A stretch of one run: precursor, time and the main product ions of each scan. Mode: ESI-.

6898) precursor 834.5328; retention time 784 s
pk 283.266 100,
pk 215.161 69,
pk 152.995 56,
pk 78.958 33,
pk 419.256 19,
pk 301.703 13,
pk 60.900 12,
pk 327.234 10,
pk 215.136 10,
pk 265.832 6,
pk 786.479 6,
pk 437.267 6,
pk 362.059 6

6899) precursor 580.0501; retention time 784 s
pk 580.050 100,
pk 367.035 9,
pk 559.035 2,
pk 560.044 2,
pk 60.946 2,
pk 491.052 1,
pk 99.959 1,
pk 408.250 1,
pk 125.097 1,
pk 52.068 1

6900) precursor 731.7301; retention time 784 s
pk 731.729 100,
pk 60.947 9,
pk 703.021 8,
pk 703.144 6,
pk 60.943 6,
pk 565.023 5,
pk 561.026 5,
pk 618.611 5,
pk 472.166 4

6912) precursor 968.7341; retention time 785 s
pk 281.249 100,
pk 419.389 25,
pk 279.233 10,
pk 96.959 10,
pk 78.958 9,
pk 702.254 8,
pk 309.178 8,
pk 847.359 7,
pk 79.029 7,
pk 513.909 7,
pk 97.011 6

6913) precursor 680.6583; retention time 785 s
pk 281.249 100,
pk 410.402 89,
pk 422.400 56,
pk 367.359 54,
pk 680.656 46,
pk 452.034 45,
pk 408.386 38,
pk 366.375 32,
pk 378.375 32,
pk 634.613 29,
pk 269.249 22,
pk 239.238 19,
pk 392.391 17,
pk 60.940 16

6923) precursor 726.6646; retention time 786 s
pk 281.249 100,
pk 410.402 93,
pk 680.656 85,
pk 422.402 69,
pk 60.946 58,
pk 367.359 54,
pk 408.386 44,
pk 703.660 38,
pk 392.390 26,
pk 313.207 26,
pk 269.249 25,
pk 242.288 21

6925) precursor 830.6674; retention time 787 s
pk 255.233 100,
pk 367.359 32,
pk 78.958 4,
pk 168.043 3,
pk 339.327 3,
pk 224.070 3,
pk 281.248 3,
pk 283.265 3,
pk 60.942 2,
pk 703.280 2

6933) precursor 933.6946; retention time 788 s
pk 301.703 100,
pk 281.249 63,
pk 702.117 38,
pk 616.228 34,
pk 535.059 28,
pk 809.705 28,
pk 151.914 25,
pk 75.946 23

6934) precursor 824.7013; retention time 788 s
pk 59.013 100,
pk 89.023 87,
pk 71.013 57,
pk 101.023 45,
pk 60.946 44,
pk 702.445 37,
pk 343.403 19,
pk 119.034 19,
pk 327.799 18,
pk 120.910 16

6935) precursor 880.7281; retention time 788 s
pk 89.023 100,
pk 101.023 52,
pk 71.013 48,
pk 255.234 44,
pk 119.034 31,
pk 113.024 23,
pk 367.359 20,
pk 700.662 17,
pk 702.057 12,
pk 78.958 9,
pk 880.722 9,
pk 764.898 8,
pk 135.895 6

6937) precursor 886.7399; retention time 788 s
pk 89.023 100,
pk 101.024 54,
pk 466.427 48,
pk 71.013 41,
pk 702.514 22,
pk 113.024 21,
pk 119.034 17,
pk 711.544 15,
pk 88.053 11,
pk 589.987 11,
pk 70.036 11,
pk 71.080 11,
pk 61.935 10,
pk 79.069 10

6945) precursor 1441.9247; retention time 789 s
pk 277.218 100,
pk 152.995 49,
pk 279.233 39,
pk 413.209 22,
pk 431.220 9,
pk 702.120 9,
pk 275.199 6,
pk 128.075 6,
pk 295.730 5,
pk 277.183 5,
pk 419.452 5

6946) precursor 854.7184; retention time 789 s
pk 78.958 100,
pk 168.043 61,
pk 854.723 26,
pk 281.250 17,
pk 89.024 14,
pk 60.947 10,
pk 71.013 9,
pk 702.304 7,
pk 101.024 7,
pk 119.035 7,
pk 777.839 6,
pk 169.046 6,
pk 702.422 6,
pk 674.642 5

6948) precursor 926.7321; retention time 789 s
pk 709.344 100,
pk 89.024 54,
pk 71.013 42,
pk 382.322 34,
pk 865.096 32,
pk 203.790 32,
pk 547.673 30,
pk 301.720 29

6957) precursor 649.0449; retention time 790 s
pk 649.046 100,
pk 435.023 17,
pk 378.374 5,
pk 392.390 5,
pk 629.036 3,
pk 347.011 3,
pk 580.052 2,
pk 213.015 2,
pk 367.019 2,
pk 387.025 2,
pk 281.248 2,
pk 251.240 2,
pk 327.005 1,
pk 352.361 1

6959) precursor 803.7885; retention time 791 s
pk 803.791 100,
pk 785.777 28,
pk 60.945 27,
pk 255.233 25,
pk 281.249 21,
pk 701.988 13,
pk 78.958 12,
pk 117.112 11,
pk 466.498 10,
pk 289.781 10,
pk 592.608 10,
pk 99.884 9,
pk 425.437 9,
pk 465.291 9

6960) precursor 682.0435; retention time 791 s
pk 453.033 100,
pk 682.045 42,
pk 213.014 40,
pk 143.011 18,
pk 282.253 17,
pk 411.406 16,
pk 281.251 15,
pk 423.405 11,
pk 60.945 11,
pk 229.009 9,
pk 410.401 9,
pk 301.708 8,
pk 367.368 8,
pk 368.363 7

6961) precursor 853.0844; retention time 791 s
pk 78.958 100,
pk 168.043 79,
pk 853.094 28,
pk 60.943 13,
pk 213.014 11,
pk 301.706 10,
pk 702.430 9,
pk 591.740 5,
pk 255.235 5,
pk 642.983 5,
pk 257.079 4,
pk 125.111 4

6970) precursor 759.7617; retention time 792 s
pk 759.761 100,
pk 60.944 6,
pk 633.329 4,
pk 201.213 3

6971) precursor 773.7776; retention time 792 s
pk 773.776 100,
pk 60.945 10,
pk 142.876 8,
pk 281.250 6,
pk 301.714 5,
pk 78.958 5,
pk 701.107 4,
pk 125.872 4,
pk 282.254 4,
pk 548.376 3,
pk 344.730 3,
pk 379.154 3,
pk 266.178 3

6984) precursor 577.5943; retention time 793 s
pk 577.594 100,
pk 60.946 2,
pk 463.903 1,
pk 478.331 1,
pk 445.006 1,
pk 287.343 1,
pk 499.461 1,
pk 77.048 1

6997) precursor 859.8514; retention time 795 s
pk 801.804 100,
pk 78.958 74,
pk 168.043 55,
pk 60.942 49,
pk 859.847 33,
pk 702.718 31,
pk 799.654 29,
pk 841.819 25,
pk 73.029 23,
pk 69.887 21,
pk 112.149 18,
pk 65.935 16

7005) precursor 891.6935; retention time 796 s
pk 255.235 100,
pk 617.073 77,
pk 578.234 74,
pk 389.071 65,
pk 208.982 60,
pk 146.115 58

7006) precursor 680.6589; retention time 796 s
pk 452.039 100,
pk 680.653 57,
pk 213.014 49,
pk 267.233 44,
pk 422.400 43,
pk 60.946 42,
pk 424.418 41,
pk 436.416 39,
pk 381.373 37,
pk 408.385 33,
pk 281.249 27,
pk 380.391 25,
pk 301.711 25,
pk 410.401 23

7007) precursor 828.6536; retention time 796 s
pk 78.958 100,
pk 281.249 74,
pk 168.043 60,
pk 367.359 21,
pk 169.046 6,
pk 60.943 5,
pk 301.709 4,
pk 281.284 4,
pk 701.513 3,
pk 122.985 3,
pk 140.012 2,
pk 701.639 2,
pk 365.342 2,
pk 746.623 2

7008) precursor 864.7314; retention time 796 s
pk 60.946 100,
pk 701.151 97,
pk 104.857 54

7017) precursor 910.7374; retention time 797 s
pk 89.023 100,
pk 101.023 60,
pk 702.723 39,
pk 71.013 39,
pk 189.848 31,
pk 119.035 27

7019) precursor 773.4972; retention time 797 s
pk 142.875 100,
pk 125.872 52,
pk 141.867 27,
pk 773.506 20,
pk 103.919 13,
pk 157.862 12,
pk 175.921 11,
pk 149.905 7,
pk 159.879 7,
pk 133.909 4,
pk 147.925 4,
pk 498.276 4,
pk 281.247 4,
pk 112.871 3

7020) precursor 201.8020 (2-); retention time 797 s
pk 164.836 100,
pk 201.802 88,
pk 166.833 30,
pk 159.893 7,
pk 219.845 2

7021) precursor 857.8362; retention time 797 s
pk 857.833 100,
pk 281.248 45,
pk 282.253 31,
pk 60.941 29,
pk 60.944 27,
pk 702.250 25,
pk 78.958 20,
pk 368.361 18,
pk 122.020 16,
pk 627.732 15,
pk 808.692 14,
pk 68.078 14,
pk 251.271 13,
pk 147.946 12

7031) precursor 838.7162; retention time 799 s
pk 59.013 100,
pk 89.023 77,
pk 101.023 41,
pk 71.013 39,
pk 113.024 19,
pk 119.034 17,
pk 283.266 13,
pk 152.995 11,
pk 78.958 9,
pk 60.947 7,
pk 85.028 7,
pk 702.507 7,
pk 420.423 6,
pk 284.268 6

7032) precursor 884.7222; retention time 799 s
pk 89.023 100,
pk 101.024 63,
pk 71.013 51,
pk 709.332 33,
pk 119.034 31,
pk 113.024 20,
pk 633.474 19,
pk 72.077 18,
pk 748.426 18,
pk 169.046 17,
pk 605.998 17,
pk 139.855 16

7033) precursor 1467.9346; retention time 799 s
pk 277.218 100,
pk 152.996 76,
pk 279.233 69,
pk 709.554 20,
pk 413.209 19,
pk 709.427 16,
pk 281.249 12,
pk 460.652 11,
pk 253.217 9,
pk 415.224 9,
pk 985.717 9,
pk 114.037 7

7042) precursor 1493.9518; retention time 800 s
pk 277.218 100,
pk 279.233 78,
pk 152.995 76,
pk 413.210 23,
pk 415.226 14,
pk 281.246 13,
pk 701.694 9,
pk 431.219 8,
pk 327.231 8,
pk 278.220 8,
pk 694.463 6,
pk 494.876 6,
pk 369.964 6,
pk 273.816 5

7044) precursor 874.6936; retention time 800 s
pk 215.118 100,
pk 60.912 19,
pk 290.359 8,
pk 824.602 7,
pk 688.016 7,
pk 257.241 7,
pk 255.952 7,
pk 261.185 7,
pk 136.165 6,
pk 114.844 6,
pk 102.096 6

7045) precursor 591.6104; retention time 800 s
pk 591.611 100,
pk 215.098 17,
pk 215.124 7,
pk 60.910 5,
pk 74.067 2,
pk 59.012 2,
pk 98.108 2

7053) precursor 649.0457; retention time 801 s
pk 649.046 100,
pk 392.391 80,
pk 237.222 27,
pk 349.349 23,
pk 435.022 18,
pk 366.376 15,
pk 263.239 14,
pk 393.395 11,
pk 367.362 11,
pk 408.387 8,
pk 266.250 6,
pk 618.621 5,
pk 60.945 5,
pk 600.610 5

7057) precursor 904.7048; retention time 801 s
pk 255.234 100,
pk 702.244 29,
pk 381.373 22,
pk 795.710 14,
pk 348.155 13,
pk 418.190 13,
pk 187.122 13,
pk 205.757 13,
pk 457.366 12

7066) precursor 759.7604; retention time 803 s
pk 759.762 100,
pk 301.703 24,
pk 60.945 14,
pk 701.664 12,
pk 60.948 9,
pk 599.495 8,
pk 94.009 7,
pk 163.031 7

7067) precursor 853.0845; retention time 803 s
pk 853.092 100,
pk 301.711 30,
pk 701.772 26,
pk 60.944 26,
pk 60.947 18,
pk 213.012 16,
pk 515.464 16

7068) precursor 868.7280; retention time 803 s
pk 89.024 100,
pk 709.053 57,
pk 71.013 51,
pk 101.023 47,
pk 60.952 35,
pk 301.711 34,
pk 119.034 30,
pk 78.958 23,
pk 60.950 20,
pk 404.293 19,
pk 511.007 18,
pk 688.658 18,
pk 297.809 17,
pk 338.054 17

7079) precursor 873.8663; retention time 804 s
pk 60.945 100,
pk 702.753 85,
pk 78.958 75,
pk 703.515 69,
pk 60.948 68,
pk 708.368 59,
pk 281.250 53,
pk 158.990 47,
pk 229.280 45,
pk 257.740 44,
pk 68.938 44,
pk 230.154 40

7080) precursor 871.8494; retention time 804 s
pk 281.249 100,
pk 871.851 69,
pk 282.254 49,
pk 381.377 24,
pk 78.958 19,
pk 382.381 15,
pk 267.235 12,
pk 268.237 12,
pk 132.986 10,
pk 225.818 10,
pk 206.081 9

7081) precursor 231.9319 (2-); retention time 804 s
pk 175.941 100,
pk 99.925 89,
pk 187.941 60,
pk 115.920 57,
pk 186.934 49,
pk 116.928 47,
pk 143.951 44,
pk 100.933 37,
pk 142.944 33,
pk 129.936 32,
pk 144.923 25,
pk 84.938 25,
pk 127.870 16,
pk 147.946 13

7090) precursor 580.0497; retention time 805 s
pk 580.050 100,
pk 367.036 9,
pk 560.045 3,
pk 491.045 2,
pk 559.035 2,
pk 60.944 1,
pk 60.948 1,
pk 383.415 1,
pk 416.828 1,
pk 86.897 1,
pk 540.033 1

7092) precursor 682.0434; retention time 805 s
pk 453.034 100,
pk 682.041 40,
pk 213.014 30,
pk 143.011 15,
pk 650.056 7,
pk 60.951 7,
pk 239.012 5,
pk 229.010 4,
pk 547.621 4,
pk 60.954 3,
pk 480.744 3,
pk 139.822 3,
pk 253.097 3,
pk 329.787 3

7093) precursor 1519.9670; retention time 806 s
pk 277.218 100,
pk 279.234 96,
pk 152.995 94,
pk 305.247 31,
pk 710.333 23,
pk 710.186 22,
pk 415.223 22,
pk 413.211 17,
pk 340.736 12,
pk 187.803 10,
pk 106.559 10

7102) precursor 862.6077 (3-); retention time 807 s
pk 215.028 100,
pk 301.659 14,
pk 215.003 12

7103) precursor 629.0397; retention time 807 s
pk 629.040 100,
pk 218.958 5,
pk 609.034 3,
pk 218.983 3,
pk 199.894 2,
pk 347.014 2,
pk 449.281 1

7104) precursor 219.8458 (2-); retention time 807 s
pk 219.845 100,
pk 160.842 5,
pk 201.834 3,
pk 202.887 1,
pk 184.877 1,
pk 201.880 1,
pk 60.951 1,
pk 129.866 1

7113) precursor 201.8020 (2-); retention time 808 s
pk 164.836 100,
pk 201.802 87,
pk 166.833 31,
pk 159.893 6

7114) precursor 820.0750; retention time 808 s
pk 820.078 100,
pk 60.945 54,
pk 701.970 29,
pk 801.812 28,
pk 388.653 20,
pk 758.973 20,
pk 79.056 18,
pk 190.785 18,
pk 146.972 17,
pk 61.988 17,
pk 449.006 17

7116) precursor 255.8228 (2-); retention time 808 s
pk 219.845 100,
pk 112.985 3

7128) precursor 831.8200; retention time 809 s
pk 831.820 100,
pk 218.099 45,
pk 813.806 22,
pk 301.699 10,
pk 78.958 10,
pk 256.976 8,
pk 415.953 8,
pk 128.857 7,
pk 79.073 7

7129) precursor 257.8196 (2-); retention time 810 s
pk 221.842 100,
pk 219.845 44,
pk 257.819 3

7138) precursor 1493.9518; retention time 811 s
pk 277.218 100,
pk 152.995 83,
pk 279.233 82,
pk 413.211 25,
pk 281.249 21,
pk 415.224 18,
pk 431.215 10,
pk 279.202 6,
pk 327.232 6,
pk 701.774 6,
pk 695.469 5,
pk 1147.496 5,
pk 278.219 5,
pk 433.241 5

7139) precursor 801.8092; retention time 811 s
pk 801.808 100,
pk 60.945 8,
pk 702.486 7,
pk 168.042 6,
pk 72.089 4,
pk 255.233 4,
pk 60.948 4,
pk 90.033 4,
pk 628.745 3,
pk 279.235 3,
pk 83.959 3,
pk 145.851 3

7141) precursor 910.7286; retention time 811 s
pk 281.249 100,
pk 421.407 27,
pk 255.233 9,
pk 78.958 5,
pk 168.043 4,
pk 702.287 4,
pk 301.707 4,
pk 309.282 3,
pk 853.103 3,
pk 152.109 2,
pk 224.069 2,
pk 547.102 2

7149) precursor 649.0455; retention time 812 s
pk 649.046 100,
pk 435.022 20,
pk 629.035 5,
pk 213.014 3,
pk 387.024 3,
pk 60.944 2,
pk 60.948 2,
pk 580.051 2,
pk 367.023 2,
pk 392.390 2,
pk 521.015 1,
pk 433.499 1,
pk 404.233 1,
pk 255.888 1

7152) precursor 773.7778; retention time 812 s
pk 773.777 100,
pk 218.910 38,
pk 512.901 8,
pk 707.170 8

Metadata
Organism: Danio rerio
Instrument: Thermo Q Exactive HF-X Orbitrap
Study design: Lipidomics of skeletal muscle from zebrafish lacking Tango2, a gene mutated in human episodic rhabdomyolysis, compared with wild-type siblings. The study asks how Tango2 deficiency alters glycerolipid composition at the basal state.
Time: 4 weeks
Material: muscle
Method: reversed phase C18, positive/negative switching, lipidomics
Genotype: wild type
This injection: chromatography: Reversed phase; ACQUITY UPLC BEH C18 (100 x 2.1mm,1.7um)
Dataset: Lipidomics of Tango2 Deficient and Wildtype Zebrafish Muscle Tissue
